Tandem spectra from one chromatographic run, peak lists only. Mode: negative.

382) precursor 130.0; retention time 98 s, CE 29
74.1 1
84.8 1
85.9 1
87.9 1
102.0 1
110.9 1
112.8 1
129.8 100

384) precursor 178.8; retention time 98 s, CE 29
86.8 4
88.9 17
112.9 6
118.8 18
130.8 7
132.2 4
132.9 26
134.7 100
143.0 24
150.0 3
150.9 3
160.8 52

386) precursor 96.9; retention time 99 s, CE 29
52.7 3
96.6 100

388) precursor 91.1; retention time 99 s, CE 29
88.9 1
90.9 100

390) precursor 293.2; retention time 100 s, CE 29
100.9 5
112.9 9
118.9 5
130.8 100
132.0 9
173.0 10
179.9 4

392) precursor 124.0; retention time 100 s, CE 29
60.8 4
61.6 100
79.7 77
92.8 6
103.8 6
104.9 13
123.8 30

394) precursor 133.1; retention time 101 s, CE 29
132.9 100

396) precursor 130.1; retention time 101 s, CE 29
84.8 1
111.0 1
112.9 1
130.0 100

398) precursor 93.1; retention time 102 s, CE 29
72.0 1
92.7 100

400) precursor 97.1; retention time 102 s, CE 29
52.7 100

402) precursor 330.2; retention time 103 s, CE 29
312.2 100
313.1 12

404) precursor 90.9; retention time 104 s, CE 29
75.9 1
76.9 1
90.7 100

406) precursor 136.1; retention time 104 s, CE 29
105.8 1
135.8 100

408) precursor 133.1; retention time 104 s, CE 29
114.9 1
132.9 100

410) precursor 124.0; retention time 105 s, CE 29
59.7 3
61.6 100
79.0 13
79.7 61
103.9 5
104.8 15
123.8 31

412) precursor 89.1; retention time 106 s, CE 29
58.9 1
70.9 1
74.9 1
76.9 1
88.7 100

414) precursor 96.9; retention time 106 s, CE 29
52.7 3
96.7 100

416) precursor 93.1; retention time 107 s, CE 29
92.8 100

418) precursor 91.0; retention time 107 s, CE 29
70.9 1
76.0 1
90.7 100

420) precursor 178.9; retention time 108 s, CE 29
86.9 3
88.9 21
100.9 6
106.3 3
112.8 7
117.0 5
118.8 24
130.5 7
132.9 21
134.8 100
143.0 28
148.9 9
160.8 59

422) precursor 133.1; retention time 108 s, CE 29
115.0 1
133.0 100

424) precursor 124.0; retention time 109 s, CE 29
61.7 100
79.2 27
79.8 67
91.8 3
104.0 6
105.0 11
105.9 3
123.9 21

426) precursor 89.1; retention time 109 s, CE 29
61.0 1
76.9 1
88.7 100

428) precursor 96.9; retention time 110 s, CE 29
52.7 3
96.8 100

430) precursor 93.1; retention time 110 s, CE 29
61.9 1
92.8 100

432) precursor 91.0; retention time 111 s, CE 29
72.9 1
90.8 100

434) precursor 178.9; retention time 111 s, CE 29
86.7 7
88.6 31
100.9 7
106.6 7
112.9 7
116.9 4
118.8 32
124.7 4
131.0 9
132.9 40
134.1 19
134.9 100
142.8 48
148.9 13
150.0 5
158.9 3
160.9 89
179.0 5

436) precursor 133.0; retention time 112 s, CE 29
132.0 4
132.9 100

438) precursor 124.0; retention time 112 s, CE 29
61.7 100
79.2 20
79.8 54
91.9 4
92.8 5
103.9 6
105.0 19
123.9 34

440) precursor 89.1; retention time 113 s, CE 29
87.7 16
88.7 100

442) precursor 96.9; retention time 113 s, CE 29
52.8 2
96.7 100

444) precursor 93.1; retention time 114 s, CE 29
60.1 1
61.9 1
72.9 1
73.9 1
89.9 1
92.7 100

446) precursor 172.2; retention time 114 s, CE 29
153.0 40
154.0 100
171.9 95

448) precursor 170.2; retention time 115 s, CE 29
71.8 3
151.9 35
152.9 100
154.0 4
170.1 18

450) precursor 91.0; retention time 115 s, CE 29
70.9 1
76.9 1
90.8 100

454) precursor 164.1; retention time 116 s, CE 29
147.0 66
163.9 100

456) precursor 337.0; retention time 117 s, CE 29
162.9 8
191.0 100
249.0 3

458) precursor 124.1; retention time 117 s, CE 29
61.7 100
79.6 70
91.8 4
92.9 4
103.9 5
104.8 15
124.0 29

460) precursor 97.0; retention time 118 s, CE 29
52.7 3
96.7 100

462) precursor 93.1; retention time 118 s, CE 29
61.9 1
64.9 1
92.7 100

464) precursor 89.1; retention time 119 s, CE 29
74.7 1
88.7 100

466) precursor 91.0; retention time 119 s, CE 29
90.0 15
90.8 100

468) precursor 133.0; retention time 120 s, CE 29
86.9 1
88.0 1
97.1 1
104.0 1
114.8 1
116.0 1
132.8 100

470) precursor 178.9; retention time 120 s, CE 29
86.7 4
88.9 30
100.7 6
106.6 8
112.9 8
117.0 4
118.9 33
130.8 15
133.0 14
134.8 100
142.7 53
149.0 10
158.9 7
160.1 5
160.9 89
179.1 5

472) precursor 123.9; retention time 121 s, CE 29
59.7 3
61.1 9
61.7 100
79.2 22
79.8 67
91.6 3
103.8 6
104.8 13
105.9 6
123.8 30

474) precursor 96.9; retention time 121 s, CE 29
52.6 3
96.6 100

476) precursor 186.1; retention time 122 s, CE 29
124.9 100
125.9 8
141.0 3
166.2 3
166.9 7
167.8 5
169.0 4
186.0 8

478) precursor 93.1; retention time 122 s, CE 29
73.1 100

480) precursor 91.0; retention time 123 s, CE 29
58.9 1
71.9 1
89.1 1
90.8 100

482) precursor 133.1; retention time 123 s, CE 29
114.7 2
132.9 100

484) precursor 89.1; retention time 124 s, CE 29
87.9 19
88.8 100

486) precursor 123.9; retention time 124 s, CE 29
61.7 100
79.2 18
79.8 66
91.9 4
103.9 8
104.8 14
123.9 27

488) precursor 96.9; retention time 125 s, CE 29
52.7 3
96.6 100

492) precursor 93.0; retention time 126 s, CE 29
91.8 6
92.7 100

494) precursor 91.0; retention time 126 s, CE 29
75.9 1
90.7 100

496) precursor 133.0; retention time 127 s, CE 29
114.7 2
132.9 100

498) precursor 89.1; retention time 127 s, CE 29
74.7 100

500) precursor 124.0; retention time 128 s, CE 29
59.8 3
61.7 100
79.2 36
79.8 47
91.8 4
103.7 8
104.8 17
105.8 9
123.9 31

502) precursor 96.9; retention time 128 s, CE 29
52.7 3
96.7 100

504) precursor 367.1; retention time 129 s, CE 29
173.0 3
190.9 100
192.0 5
192.9 5

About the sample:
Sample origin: Nicotiana tabacum
Method: LC-MS negative ion mode, Thermo LTQ
Strain: White Burley
Material: leaf
Project: M-CMV infected Nicotiana tabacum
